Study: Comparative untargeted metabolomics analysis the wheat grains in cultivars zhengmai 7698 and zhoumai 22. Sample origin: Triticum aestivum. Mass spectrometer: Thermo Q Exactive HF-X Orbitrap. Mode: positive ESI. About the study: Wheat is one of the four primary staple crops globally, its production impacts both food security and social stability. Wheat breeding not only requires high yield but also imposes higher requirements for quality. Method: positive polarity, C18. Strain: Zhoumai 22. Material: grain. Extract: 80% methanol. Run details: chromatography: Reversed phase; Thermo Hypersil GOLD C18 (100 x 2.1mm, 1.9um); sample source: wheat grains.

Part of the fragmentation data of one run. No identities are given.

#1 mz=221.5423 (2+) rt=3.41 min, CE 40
data = [(217.236, 53), (160.076, 71), (148.076, 69), (111.080, 40), (104.107, 190), (58.066, 999)]

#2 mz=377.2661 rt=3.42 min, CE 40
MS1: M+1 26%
data = [(377.265, 751), (300.967, 454), (300.014, 192), (265.286, 161), (264.913, 183), (217.821, 181), (217.807, 276), (217.786, 999), (214.893, 275), (214.876, 229), (214.835, 272), (121.101, 189), (81.922, 188), (56.924, 156)]

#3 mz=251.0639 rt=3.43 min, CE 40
data = [(251.064, 207), (236.879, 41), (222.975, 42), (215.871, 87), (208.884, 74), (162.953, 65), (162.077, 101), (136.062, 999), (135.017, 185), (72.938, 44)]

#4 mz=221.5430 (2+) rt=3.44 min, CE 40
data = [(160.076, 52), (148.076, 52), (104.107, 201), (58.066, 999)]

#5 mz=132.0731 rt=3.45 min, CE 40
data = [(62.364, 747), (60.834, 537), (55.935, 999)]

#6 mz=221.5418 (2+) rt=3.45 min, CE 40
data = [(217.534, 61), (175.977, 41), (160.075, 65), (148.076, 59), (104.107, 187), (74.061, 49), (58.066, 999)]

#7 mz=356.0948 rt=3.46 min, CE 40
data = [(356.096, 999), (300.984, 121), (300.944, 132), (66.950, 74)]

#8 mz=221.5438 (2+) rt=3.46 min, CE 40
data = [(219.304, 55), (160.076, 59), (148.076, 50), (104.107, 173), (58.066, 999)]

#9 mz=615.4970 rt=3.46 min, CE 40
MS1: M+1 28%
data = [(615.496, 612), (477.097, 99), (468.391, 102), (300.970, 413), (213.920, 550), (213.894, 999), (103.047, 89), (100.006, 91)]

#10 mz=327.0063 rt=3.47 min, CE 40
data = [(168.924, 305), (124.922, 248), (96.939, 208), (86.097, 999), (72.938, 254), (52.986, 213)]

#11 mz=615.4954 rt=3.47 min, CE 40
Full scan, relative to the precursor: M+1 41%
data = [(615.494, 999), (475.293, 198), (458.868, 176), (300.981, 305), (300.944, 192), (133.092, 159)]

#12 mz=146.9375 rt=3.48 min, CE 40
data = [(117.848, 460), (103.869, 518), (93.519, 490), (81.103, 572), (62.362, 999), (54.526, 452)]

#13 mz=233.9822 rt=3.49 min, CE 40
data = [(233.983, 75), (215.972, 83), (206.032, 252), (204.018, 99), (191.972, 65), (188.022, 999), (186.006, 162), (177.956, 152), (174.990, 80), (164.957, 281), (159.990, 232), (158.011, 139), (155.996, 116), (149.010, 77), (143.996, 196), (142.016, 87), (140.001, 58), (131.995, 57), (131.000, 976), (117.980, 81), (116.985, 69), (114.969, 59), (105.980, 76), (90.948, 109), (86.097, 77), (84.960, 139), (72.938, 128), (55.935, 122)]

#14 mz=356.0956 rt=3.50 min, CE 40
data = [(356.096, 999), (300.958, 149), (234.207, 73), (113.064, 65), (87.882, 63), (67.889, 63)]

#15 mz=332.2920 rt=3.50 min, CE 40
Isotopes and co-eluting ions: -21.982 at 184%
data = [(332.294, 314), (300.974, 999), (215.044, 216), (139.085, 275), (126.152, 233), (86.097, 308)]

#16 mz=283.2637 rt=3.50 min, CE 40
data = [(152.057, 999), (135.030, 44)]

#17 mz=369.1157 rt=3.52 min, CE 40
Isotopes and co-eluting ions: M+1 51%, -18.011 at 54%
data = [(369.113, 999), (300.959, 251), (225.275, 193), (215.025, 202), (214.991, 341), (214.953, 703)]

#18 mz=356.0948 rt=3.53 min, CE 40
data = [(356.096, 999), (300.950, 108), (272.576, 56), (216.447, 103), (216.422, 407), (96.348, 58), (62.377, 94)]

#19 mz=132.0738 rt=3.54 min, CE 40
data = [(123.120, 395), (109.032, 380), (104.964, 445), (92.893, 426), (87.864, 433), (56.943, 317), (55.935, 999)]

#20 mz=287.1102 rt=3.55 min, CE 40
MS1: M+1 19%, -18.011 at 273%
data = [(287.110, 999), (263.905, 52), (261.889, 72), (216.049, 486), (128.088, 55), (124.040, 56), (122.904, 55), (55.935, 63), (55.059, 47)]

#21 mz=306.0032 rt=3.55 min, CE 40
data = [(303.989, 119), (273.891, 45), (234.990, 310), (232.005, 88), (216.980, 44), (215.967, 44), (215.928, 106), (215.888, 48), (174.039, 999), (98.060, 45), (90.948, 63), (55.935, 61)]

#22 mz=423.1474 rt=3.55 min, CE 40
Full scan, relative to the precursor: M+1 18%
data = [(423.148, 999), (319.786, 17), (300.966, 39), (261.094, 23), (216.995, 83), (216.968, 51), (214.021, 16), (101.124, 16), (97.955, 19)]

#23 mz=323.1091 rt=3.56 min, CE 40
data = [(323.110, 382), (308.900, 539), (300.967, 227), (280.868, 132), (279.120, 99), (276.874, 265), (258.864, 189), (236.878, 99), (225.012, 254), (220.884, 103), (219.869, 173), (218.868, 999), (217.191, 759), (208.884, 405), (206.870, 109), (204.890, 105), (190.875, 115), (86.097, 154), (51.941, 93)]

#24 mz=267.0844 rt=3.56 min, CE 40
data = [(136.062, 999)]

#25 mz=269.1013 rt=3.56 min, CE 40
data = [(137.066, 816), (136.062, 999)]

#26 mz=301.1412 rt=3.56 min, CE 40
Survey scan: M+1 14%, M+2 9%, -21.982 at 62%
data = [(301.140, 999), (273.027, 74), (258.052, 104), (215.028, 521), (215.003, 137)]

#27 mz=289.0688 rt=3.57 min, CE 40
data = [(215.942, 253), (215.916, 999), (207.985, 117), (203.053, 296), (199.813, 127), (174.040, 527), (171.138, 712), (127.037, 257), (67.077, 139), (57.071, 500)]

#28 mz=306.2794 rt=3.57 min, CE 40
data = [(306.279, 661), (303.988, 97), (300.969, 68), (234.990, 395), (232.003, 84), (216.980, 55), (174.039, 999), (158.974, 46), (98.060, 57), (72.938, 50), (55.935, 45)]

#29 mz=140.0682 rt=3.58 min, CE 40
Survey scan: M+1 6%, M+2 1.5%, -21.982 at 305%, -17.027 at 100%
data = [(128.499, 660), (125.024, 999), (80.946, 799), (76.669, 822), (62.356, 929)]

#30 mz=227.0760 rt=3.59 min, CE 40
data = [(219.933, 155), (218.937, 96), (213.923, 107), (209.928, 83), (203.939, 105), (201.923, 569), (196.921, 64), (187.045, 64), (186.936, 44), (185.929, 57), (185.028, 94), (183.912, 999), (181.934, 48), (177.055, 41), (169.933, 64), (168.926, 69), (167.071, 134), (144.997, 135), (130.982, 110), (90.977, 42), (84.081, 189), (55.935, 345)]

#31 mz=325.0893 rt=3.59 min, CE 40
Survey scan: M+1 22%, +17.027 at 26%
data = [(325.090, 999), (313.872, 96), (300.974, 352), (233.059, 116), (214.914, 877), (214.889, 300), (150.862, 82)]

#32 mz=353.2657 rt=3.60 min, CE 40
data = [(353.265, 999), (309.011, 285), (305.854, 199), (300.946, 394), (294.980, 187), (255.000, 290), (236.991, 632), (203.053, 629), (201.008, 196), (196.792, 208), (173.021, 886), (145.026, 299)]

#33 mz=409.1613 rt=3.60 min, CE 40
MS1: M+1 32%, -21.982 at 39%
data = [(409.163, 999), (402.438, 152), (384.065, 161), (300.954, 300), (59.056, 133)]

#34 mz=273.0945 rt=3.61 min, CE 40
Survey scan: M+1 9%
data = [(273.094, 999), (263.905, 6), (258.902, 11), (244.924, 6), (231.933, 8), (229.883, 6), (217.111, 49), (213.922, 10), (202.912, 10), (183.913, 8), (156.042, 22), (84.960, 7), (79.995, 5), (79.108, 5), (76.974, 6), (55.935, 12), (51.941, 5)]

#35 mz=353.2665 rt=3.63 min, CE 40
data = [(353.270, 886), (300.968, 328), (255.001, 227), (236.990, 373), (215.175, 805), (215.137, 302), (203.054, 622), (180.021, 154), (173.021, 999), (145.026, 311), (96.084, 151)]

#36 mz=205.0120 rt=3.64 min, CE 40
data = [(205.013, 41), (190.997, 62), (58.066, 999)]

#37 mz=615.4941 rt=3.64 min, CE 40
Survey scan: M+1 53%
data = [(615.492, 321), (605.102, 70), (551.247, 71), (493.586, 67), (300.965, 315), (213.910, 999), (213.884, 177), (129.068, 66), (71.073, 66)]

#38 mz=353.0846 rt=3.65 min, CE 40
data = [(353.083, 999), (335.030, 108), (314.152, 112), (300.965, 587), (236.991, 249), (229.910, 104), (203.053, 361), (173.021, 611), (161.139, 92), (145.026, 157)]

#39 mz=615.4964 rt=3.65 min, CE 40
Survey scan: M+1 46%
data = [(615.495, 349), (323.770, 86), (300.987, 126), (300.947, 218), (214.240, 999), (214.214, 240), (192.943, 72), (75.037, 67), (69.010, 97), (54.079, 69)]

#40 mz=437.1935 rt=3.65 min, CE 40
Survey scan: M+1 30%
data = [(437.191, 999), (300.966, 300), (274.329, 182), (214.249, 559), (214.208, 897), (209.010, 189), (182.178, 195)]

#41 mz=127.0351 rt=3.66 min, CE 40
data = [(117.040, 999), (99.801, 489), (62.334, 431), (59.217, 412), (56.078, 456), (55.798, 421)]

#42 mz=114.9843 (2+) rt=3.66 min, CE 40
data = [(216.013, 999), (213.595, 106), (163.334, 107), (161.981, 116), (75.019, 118), (62.382, 145), (56.943, 93)]

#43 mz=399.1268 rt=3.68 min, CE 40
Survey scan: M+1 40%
data = [(399.126, 999), (300.972, 165), (215.934, 672), (215.910, 142), (136.062, 82), (127.909, 62)]

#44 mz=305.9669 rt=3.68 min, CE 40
data = [(234.990, 94), (174.039, 999), (55.935, 80)]

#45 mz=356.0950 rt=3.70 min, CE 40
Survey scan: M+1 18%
data = [(356.095, 999), (307.082, 57), (300.978, 155), (261.305, 67), (214.819, 814), (80.003, 64)]

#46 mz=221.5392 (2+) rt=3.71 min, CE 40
data = [(215.260, 66), (175.977, 52), (175.087, 159), (160.076, 68), (158.060, 92), (157.075, 47), (148.076, 56), (130.065, 56), (111.081, 46), (104.107, 166), (58.066, 999)]

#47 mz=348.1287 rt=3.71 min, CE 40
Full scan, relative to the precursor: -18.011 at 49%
data = [(313.824, 80), (300.984, 233), (300.941, 220), (151.039, 146), (136.062, 999), (97.029, 115)]

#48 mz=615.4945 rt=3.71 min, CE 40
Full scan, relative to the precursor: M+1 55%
data = [(615.491, 999), (321.121, 238), (300.962, 594), (265.766, 240), (53.994, 230), (52.031, 225)]

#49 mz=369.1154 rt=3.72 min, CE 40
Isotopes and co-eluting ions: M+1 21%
data = [(369.115, 999), (300.955, 132), (216.794, 433), (216.767, 166), (98.996, 54)]

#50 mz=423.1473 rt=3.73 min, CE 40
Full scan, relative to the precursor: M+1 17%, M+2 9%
data = [(423.147, 999), (300.960, 26), (261.094, 40), (216.996, 29), (216.970, 67)]

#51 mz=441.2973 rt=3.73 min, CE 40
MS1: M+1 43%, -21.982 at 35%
data = [(441.296, 999), (419.322, 187), (387.670, 183), (300.950, 306), (277.993, 188), (192.794, 195), (135.910, 151)]
